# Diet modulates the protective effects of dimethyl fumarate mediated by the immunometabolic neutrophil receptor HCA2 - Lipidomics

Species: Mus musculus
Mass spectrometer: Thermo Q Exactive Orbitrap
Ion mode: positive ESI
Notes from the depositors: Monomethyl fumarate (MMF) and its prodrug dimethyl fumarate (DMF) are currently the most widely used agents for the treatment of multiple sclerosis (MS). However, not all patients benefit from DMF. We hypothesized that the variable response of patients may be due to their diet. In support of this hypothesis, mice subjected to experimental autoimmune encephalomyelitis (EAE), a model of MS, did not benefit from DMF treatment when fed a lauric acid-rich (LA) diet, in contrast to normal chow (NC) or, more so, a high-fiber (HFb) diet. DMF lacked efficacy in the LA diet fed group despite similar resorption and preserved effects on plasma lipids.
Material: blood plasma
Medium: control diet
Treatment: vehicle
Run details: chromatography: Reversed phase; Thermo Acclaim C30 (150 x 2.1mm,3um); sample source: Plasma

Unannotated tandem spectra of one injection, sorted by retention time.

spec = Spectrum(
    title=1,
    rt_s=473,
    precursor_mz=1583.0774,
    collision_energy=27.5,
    mz_array=[1090.4230, 989.6251, 656.3245, 620.4753, 619.4726, 304.9244, 198.0878, 184.0739, 146.9813, 110.7031],
    intensity_array=[358, 423, 364, 507, 1000, 265, 242, 493, 283, 187]
)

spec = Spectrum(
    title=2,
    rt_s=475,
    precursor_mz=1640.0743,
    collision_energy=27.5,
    mz_array=[621.4847, 185.0772, 184.0739, 165.7171, 146.9817, 135.8721, 128.4814, 124.9993, 117.9045, 116.8323],
    intensity_array=[72, 45, 1000, 38, 56, 36, 28, 27, 28, 27]
)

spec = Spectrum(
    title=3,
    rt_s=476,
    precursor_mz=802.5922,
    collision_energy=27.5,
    mz_array=[743.4625, 619.4714, 597.4912, 487.2252, 313.2741, 184.0740, 146.9822, 95.0861, 91.9524, 86.0966],
    intensity_array=[100, 1000, 110, 35, 93, 240, 823, 32, 40, 436]
)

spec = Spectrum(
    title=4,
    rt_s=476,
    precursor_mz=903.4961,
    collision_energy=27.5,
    mz_array=[903.5009, 523.1589, 305.0027, 286.9911, 268.9798, 91.9551, 91.9485],
    intensity_array=[179, 26, 59, 1000, 27, 91, 123]
)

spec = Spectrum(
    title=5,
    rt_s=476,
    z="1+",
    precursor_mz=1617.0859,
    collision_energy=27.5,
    mz_array=[1566.7974, 1387.6088, 402.9168, 244.9995, 241.5469, 227.6716, 218.3754, 185.0768, 184.0740, 146.9814],
    intensity_array=[183, 164, 140, 98, 91, 96, 87, 112, 1000, 133]
)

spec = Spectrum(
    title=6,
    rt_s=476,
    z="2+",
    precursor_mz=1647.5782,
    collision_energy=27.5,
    mz_array=[2414.0483, 2080.4260, 1640.7751, 1077.7931, 862.6115, 804.5594, 745.4756, 743.4522, 622.4916, 621.4894],
    intensity_array=[556, 543, 530, 417, 421, 809, 807, 471, 432, 1000]
)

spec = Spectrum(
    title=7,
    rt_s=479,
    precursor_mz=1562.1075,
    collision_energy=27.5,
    mz_array=[804.5559, 782.5703, 746.4879, 719.4668, 622.4932, 621.4904, 596.4777, 595.4761, 184.0739, 146.9822],
    intensity_array=[32, 38, 28, 40, 79, 53, 52, 50, 1000, 112]
)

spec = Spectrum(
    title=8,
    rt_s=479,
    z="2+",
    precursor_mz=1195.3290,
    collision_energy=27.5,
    mz_array=[805.5580, 804.5540, 746.4832, 745.4803, 622.4921, 621.4869, 620.4781, 600.5103, 599.5031, 465.2386],
    intensity_array=[193, 558, 173, 476, 267, 1000, 28, 44, 166, 39]
)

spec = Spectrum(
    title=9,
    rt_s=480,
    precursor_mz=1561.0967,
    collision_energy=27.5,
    mz_array=[805.5623, 778.5385, 745.4843, 719.4691, 622.4891, 621.4865, 596.4733, 595.4733, 184.0736, 146.9821],
    intensity_array=[255, 255, 322, 237, 586, 923, 447, 742, 341, 1000]
)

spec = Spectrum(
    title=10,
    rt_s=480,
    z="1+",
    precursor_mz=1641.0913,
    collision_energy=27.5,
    mz_array=[1362.2706, 745.4878, 735.5925, 655.5421, 621.4911, 319.0027, 185.0778, 184.0739, 146.9814, 124.9998],
    intensity_array=[28, 34, 23, 22, 43, 20, 45, 1000, 50, 32]
)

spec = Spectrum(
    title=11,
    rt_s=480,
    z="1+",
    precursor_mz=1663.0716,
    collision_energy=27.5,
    mz_array=[804.5598, 778.5296, 754.2205, 745.4825, 622.4917, 621.4867, 599.5077, 595.4780, 184.0735, 146.9826],
    intensity_array=[325, 121, 95, 363, 210, 1000, 162, 155, 331, 562]
)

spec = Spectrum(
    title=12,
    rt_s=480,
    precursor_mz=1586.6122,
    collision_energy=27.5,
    mz_array=[805.5540, 804.5532, 746.4841, 745.4797, 622.4901, 621.4866, 599.5040, 465.2375, 184.0738, 146.9821],
    intensity_array=[59, 350, 67, 436, 154, 1000, 222, 60, 101, 466]
)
